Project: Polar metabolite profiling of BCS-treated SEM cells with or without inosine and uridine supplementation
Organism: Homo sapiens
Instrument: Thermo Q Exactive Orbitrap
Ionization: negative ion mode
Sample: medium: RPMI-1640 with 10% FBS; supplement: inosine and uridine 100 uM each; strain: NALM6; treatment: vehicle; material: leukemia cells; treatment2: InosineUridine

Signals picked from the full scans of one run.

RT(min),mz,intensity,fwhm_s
6.62,377.053,4.8e5,19
6.62,325.998,3.4e5,15
6.62,326.188,2.8e5,85
6.62,322.998,1.8e5,17
6.62,391.088,1.8e5,24
6.62,443.068,1.6e5,9
6.62,503.084,1.5e5,13
6.62,249.025,1.2e5,14
6.62,129.016,1.2e5,6
6.62,451.053,1.1e5,8
6.62,441.052,9.5e4,7
6.63,425.057,8.1e5,15
6.63,350.054,6.1e5,23
6.63,331.048,4.7e5,22
6.63,127.041,2.2e5,15
6.63,404.087,1.8e5,16
6.63,229.036,1.7e5,25
6.63,100.986,1.5e5,25
6.63,372.971,1.5e5,14
6.63,336.327,1.1e5,20
6.63,335.061,1.1e5,17
6.65,173.083,7.1e5,13
6.65,251.998,1.4e5,13
6.65,216.052,1.3e5,9
6.65,378.074,1.1e5,9
6.65,419.082,9.9e4,9
6.67,401.057,7.6e5,34
6.67,291.008,4.2e5,19
6.67,122.026,3.9e5,50
6.67,151.997,1.7e5,15
6.67,210.034,1.2e5,22
6.67,82.030,1.0e5,10
6.67,168.014,9.4e4,10
6.67,428.933,9.2e4,12
6.69,379.069,2.8e5,20
6.69,331.067,2.4e5,30
6.69,467.084,2.4e5,22
6.69,377.072,1.9e5,23
6.69,403.060,1.8e5,17
6.69,108.005,1.7e5,17
6.69,447.059,1.7e5,27
6.69,410.075,1.5e5,12
6.69,409.099,1.2e5,10
6.71,75.009,1.1e6,12
6.71,413.074,6.1e5,9
6.71,339.200,6.1e5,80
6.71,405.084,5.6e5,22
6.71,394.068,5.5e5,9
6.71,293.176,4.0e5,93
6.71,465.105,2.1e5,9
6.71,244.008,1.7e5,14
6.71,199.171,1.6e5,29
6.71,432.083,1.5e5,22
6.71,427.940,1.3e5,20
6.71,183.988,1.3e5,23
6.71,397.080,1.1e5,9
6.73,226.997,1.4e6,21
6.73,449.074,5.0e5,28
6.73,378.048,4.6e5,12
6.73,162.042,4.5e5,52
6.73,178.993,2.1e5,37
6.73,267.072,1.9e5,16
6.73,412.078,1.8e5,7
6.73,151.997,1.8e5,7
6.73,509.095,1.8e5,10
6.73,284.268,1.6e5,22
6.73,379.032,1.5e5,12
6.73,394.080,1.3e5,8
6.73,387.078,1.2e5,10
6.73,381.989,1.2e5,9
6.73,189.053,1.1e5,13
6.73,161.047,9.5e4,10
6.75,167.022,7.3e5,15
6.75,351.074,3.4e5,15
6.75,399.095,3.1e5,8
6.75,256.236,2.8e5,38
6.75,364.054,2.7e5,30
6.75,311.062,2.5e5,37
6.75,393.049,2.0e5,9
6.75,448.077,1.7e5,19
6.75,319.067,1.5e5,12
6.75,421.079,1.4e5,15
6.75,409.079,1.4e5,17
6.75,292.067,1.3e5,20
6.75,335.016,1.0e5,6
6.75,368.966,1.0e5,15
6.75,235.046,9.9e4,9
6.77,365.053,1.4e6,13
6.77,201.052,6.1e5,15
6.77,277.037,5.5e5,10
6.77,433.079,4.6e5,13
6.77,323.079,3.2e5,10
6.77,321.064,1.9e5,16
6.77,177.032,1.8e5,29
6.77,361.078,1.6e5,21
6.77,276.041,1.5e5,8
6.77,234.062,1.3e5,21
6.77,361.058,1.1e5,19
6.77,144.008,8.7e4,7
6.79,338.078,1.3e6,13
6.79,366.073,1.1e6,14
6.79,249.042,8.0e5,23
6.79,383.064,3.8e5,12
6.79,641.017,1.9e5,10
6.79,145.052,1.8e5,23
6.79,450.078,1.2e5,9
6.81,369.085,6.0e5,10
6.81,477.069,5.0e5,36
6.81,379.088,2.1e5,30
6.81,183.000,1.2e5,7
6.81,212.998,1.0e5,9
6.81,111.021,9.7e4,6
6.83,76.970,3.2e5,28
6.83,101.005,3.0e5,8
6.83,368.088,2.3e5,8
6.83,397.062,2.1e5,6
6.83,161.027,1.8e5,30
6.83,393.981,9.5e4,5
6.85,664.119,3.2e5,21
6.85,247.027,2.6e5,22
6.85,422.996,2.5e5,69
6.85,351.038,2.3e5,15
6.87,293.068,2.6e5,17
6.87,354.057,2.2e5,19
6.87,197.056,1.8e5,16
6.87,369.074,1.4e5,8
6.87,118.006,1.1e5,15
6.87,118.016,1.0e5,10
6.89,71.014,1.0e6,9
6.89,157.013,4.0e5,17
6.89,279.040,2.7e5,8
6.89,106.997,2.6e5,35
6.89,325.058,2.4e5,28
6.89,229.959,2.1e5,44
6.89,153.994,2.0e5,35
6.89,264.061,2.0e5,29
6.89,363.093,1.9e5,12
6.89,149.047,1.4e5,10
6.90,163.019,1.6e6,10
6.90,313.023,7.4e5,13
6.90,135.025,7.1e5,28
6.90,163.016,6.8e5,10
6.90,212.076,4.7e5,32
6.90,135.040,4.3e5,9
6.90,394.008,3.6e5,18
6.90,291.083,3.2e5,15
6.90,157.124,3.1e5,84
6.90,95.980,3.1e5,16
6.90,185.008,2.1e5,14
6.90,353.008,1.7e5,14
6.90,348.056,1.6e5,9
6.90,441.089,1.4e5,12
6.90,476.072,1.4e5,15
6.90,100.008,1.2e5,16
6.92,117.021,1.7e6,20
6.92,316.991,9.8e5,16
6.92,163.080,5.3e5,7
6.92,329.073,4.4e5,12
6.92,112.005,2.3e5,10
6.92,391.000,1.5e5,8
6.92,155.036,1.3e5,18
6.94,299.062,8.1e5,17
6.94,101.005,6.2e5,7
6.94,515.034,4.4e5,13
6.94,459.044,3.6e5,8
6.94,297.153,2.9e5,27
6.94,203.038,2.9e5,15
6.94,98.025,2.7e5,54
6.94,365.012,2.4e5,15
6.94,173.014,2.2e5,15
6.94,330.047,2.1e5,36
6.94,273.073,1.9e5,7
6.94,83.762,1.4e5,22
6.96,263.058,1.7e6,23
6.96,487.039,7.4e5,12
6.96,141.020,4.2e5,15
6.96,418.995,4.0e5,15
6.96,323.008,4.0e5,12
6.96,271.067,2.2e5,15
6.96,371.028,2.1e5,10
6.96,397.008,2.0e5,37
6.96,178.073,1.8e5,30
6.96,275.021,1.6e5,13
6.98,135.027,1.1e6,12
6.98,291.053,8.4e5,27
6.98,120.068,6.5e5,20
6.98,135.020,3.7e5,17
6.98,216.052,2.6e5,15
6.98,558.998,2.4e5,23
6.98,256.236,2.2e5,28
6.98,315.033,2.2e5,28
6.98,338.973,1.6e5,17
6.98,184.962,1.5e5,22
7.00,162.969,6.3e5,8
7.00,134.988,6.2e5,12
7.00,163.037,3.5e5,20
7.00,135.015,2.3e5,13
7.00,76.764,2.0e5,16
7.00,395.044,1.9e5,20
7.00,354.067,1.9e5,13
7.00,127.022,1.3e5,24
7.02,85.010,3.0e5,17
7.02,114.021,2.8e5,32
7.02,73.029,2.3e5,18
7.02,163.049,2.2e5,10
7.02,85.009,1.9e5,28
7.02,102.977,1.8e5,13
7.02,134.049,1.7e5,13
7.02,184.980,1.6e5,72
7.02,229.036,1.4e5,12
7.02,84.009,1.1e5,20
7.04,255.233,1.2e6,89
7.04,446.990,5.3e5,18
7.04,307.191,1.4e5,12
7.06,373.062,4.0e5,23
7.06,353.037,2.1e5,20
7.06,143.073,1.7e5,12
7.06,245.971,1.3e5,17
7.08,320.062,3.1e5,18
7.08,262.061,2.9e5,13
7.08,290.056,2.7e5,22
7.08,361.058,1.8e5,28
7.08,202.037,1.6e5,31
7.10,181.073,1.1e6,21
7.10,179.057,3.4e5,21
7.10,185.010,2.8e5,12
7.10,87.007,1.1e5,9
7.12,189.041,1.0e6,30
7.12,163.084,2.4e5,12
7.12,109.042,2.0e5,14
7.12,846.591,1.8e5,18
7.12,302.052,1.2e5,13
7.12,152.982,1.1e5,6
7.14,100.040,4.6e5,32
7.14,353.090,3.4e5,13
7.14,86.025,3.2e5,54
7.14,376.050,2.7e5,32
7.14,312.172,2.6e5,27
7.14,416.947,1.5e5,9
7.14,363.074,1.4e5,16
7.14,348.056,1.4e5,10
7.15,99.009,1.8e6,7
7.15,191.040,5.0e5,22
7.15,81.046,2.1e5,18
7.17,297.882,3.0e5,10
7.17,239.004,2.3e5,12
7.17,74.025,1.7e5,43
7.17,187.098,1.6e5,15
7.17,143.109,1.5e5,16
7.17,266.998,1.4e5,20
7.17,96.977,1.4e5,16
7.17,190.041,1.4e5,14
7.17,323.026,1.4e5,10
7.19,80.965,1.0e6,62
7.19,343.052,7.3e5,15
7.19,166.055,3.1e5,31
7.19,334.056,3.1e5,20
7.19,128.984,2.5e5,20
7.19,363.093,1.8e5,14
7.19,538.009,1.8e5,17
7.19,310.998,1.7e5,14
7.19,510.014,1.6e5,12
7.19,848.606,1.5e5,15
7.19,131.025,1.2e5,7
7.21,283.264,5.8e5,79
7.21,362.053,3.7e5,29
7.21,100.986,1.4e5,20
7.21,279.072,1.4e5,25
7.21,330.020,1.2e5,5
7.21,333.063,1.0e5,6
7.23,281.051,1.0e6,31
7.23,275.002,4.3e5,20
7.23,160.026,4.2e5,27
7.23,162.971,3.1e5,8
7.23,189.022,2.7e5,24
7.23,377.034,2.3e5,31
7.23,331.067,2.2e5,16
7.23,116.984,2.2e5,43
7.23,318.064,1.9e5,29
7.23,165.021,1.9e5,58
7.23,134.990,1.8e5,8
7.23,493.064,9.4e4,9
7.25,141.021,3.2e5,17
7.25,341.975,2.9e5,13
7.25,123.903,2.4e5,9
7.25,292.067,1.3e5,8
7.27,145.009,1.0e6,7
7.27,350.041,6.7e5,17
7.27,253.057,2.3e5,22
7.27,288.975,1.9e5,24
7.27,198.987,1.9e5,18
7.27,287.041,1.4e5,12
7.27,358.039,1.3e5,6
7.27,96.009,1.3e5,16
7.29,129.032,1.4e5,20
7.29,349.022,1.3e5,15
7.29,413.019,1.2e5,10
7.29,277.943,1.2e5,15
7.29,131.000,1.1e5,17
7.29,304.038,8.7e4,12
7.31,71.014,1.5e6,25
7.31,323.043,1.2e6,16
7.31,112.989,8.8e5,22
7.31,333.027,4.3e5,20
7.31,322.047,4.0e5,16
7.31,145.003,3.8e5,6
7.31,391.069,3.5e5,28
7.31,367.033,2.8e5,18
7.31,331.028,2.5e5,10
7.31,305.032,2.5e5,26
7.31,291.008,1.8e5,29
7.31,367.974,1.7e5,21
7.31,215.978,1.6e5,13
7.31,393.981,1.4e5,18
7.31,367.014,1.4e5,13
7.31,332.031,1.1e5,8
7.31,135.972,1.0e5,7
7.33,380.052,6.4e5,29
7.33,375.998,4.0e5,18
7.33,365.042,2.9e5,15
7.33,313.017,1.3e5,9
7.33,448.077,9.1e4,10
7.33,171.140,8.9e4,9
7.35,289.037,1.7e6,21
7.35,197.023,6.0e5,16
7.35,288.041,4.4e5,23
7.35,85.010,1.3e5,7
7.37,256.096,6.8e5,14
7.37,316.036,5.3e5,15
7.37,420.127,3.2e5,17
7.37,439.090,2.2e5,18
7.37,136.864,1.8e5,8
7.37,99.007,9.5e4,8
7.39,153.032,2.8e5,69
7.39,354.057,2.5e5,21
7.39,421.043,2.4e5,24
7.39,348.046,2.4e5,17
7.39,316.117,2.2e5,5
7.39,401.109,1.8e5,12
7.39,427.054,1.6e5,17
7.39,374.053,1.4e5,13
7.39,435.058,9.6e4,15
7.40,318.096,1.8e6,15
7.40,145.064,6.7e5,6
7.40,379.069,4.4e5,14
7.40,320.051,3.0e5,24
7.40,290.040,2.2e5,21
7.40,447.138,1.9e5,12
7.40,193.036,1.4e5,17
7.42,379.032,7.7e5,20
7.42,344.031,6.0e5,20
7.42,405.068,1.7e5,7
7.42,248.973,1.6e5,28
7.42,381.067,1.2e5,9
7.44,439.148,6.7e5,11
7.44,495.079,2.8e5,21
7.44,438.093,2.4e5,11
7.44,395.083,2.1e5,13
7.44,178.993,2.1e5,29
7.46,393.048,4.1e5,20
7.46,198.005,1.7e5,13
7.46,421.079,1.2e5,15
7.48,202.974,3.8e5,16
7.48,308.099,2.1e5,17
7.48,204.970,1.6e5,7
7.50,195.812,1.7e6,10
7.50,199.806,1.6e6,5
7.50,145.025,1.0e6,24
7.50,402.117,8.6e5,16
7.50,160.843,7.7e5,5
7.50,380.064,7.6e5,5
7.50,132.869,7.1e5,36
7.50,162.840,5.8e5,11
7.50,145.000,4.9e5,17
7.50,367.068,2.3e5,7
7.50,361.022,2.2e5,15
7.50,378.036,2.1e5,23
7.50,377.053,2.0e5,29
7.50,373.077,1.7e5,33
7.52,130.052,1.5e6,18
7.52,664.118,9.2e5,11
7.52,409.043,8.6e5,21
7.52,305.015,4.3e5,18
7.52,408.047,2.6e5,14
7.54,247.046,9.2e5,33
7.54,448.122,4.1e5,14
7.54,346.030,3.9e5,18
7.56,329.032,7.2e5,9
7.56,319.031,6.0e5,25
7.56,134.866,5.3e5,10
7.56,158.995,5.1e5,22
7.56,371.047,4.3e5,17
7.56,432.127,3.4e5,10
7.56,117.009,3.0e5,17
7.56,217.030,3.0e5,25
7.58,338.045,7.4e5,17
7.58,324.065,5.5e5,16
7.58,250.029,2.3e5,22
7.58,78.959,1.6e5,15
7.60,219.051,1.1e6,33
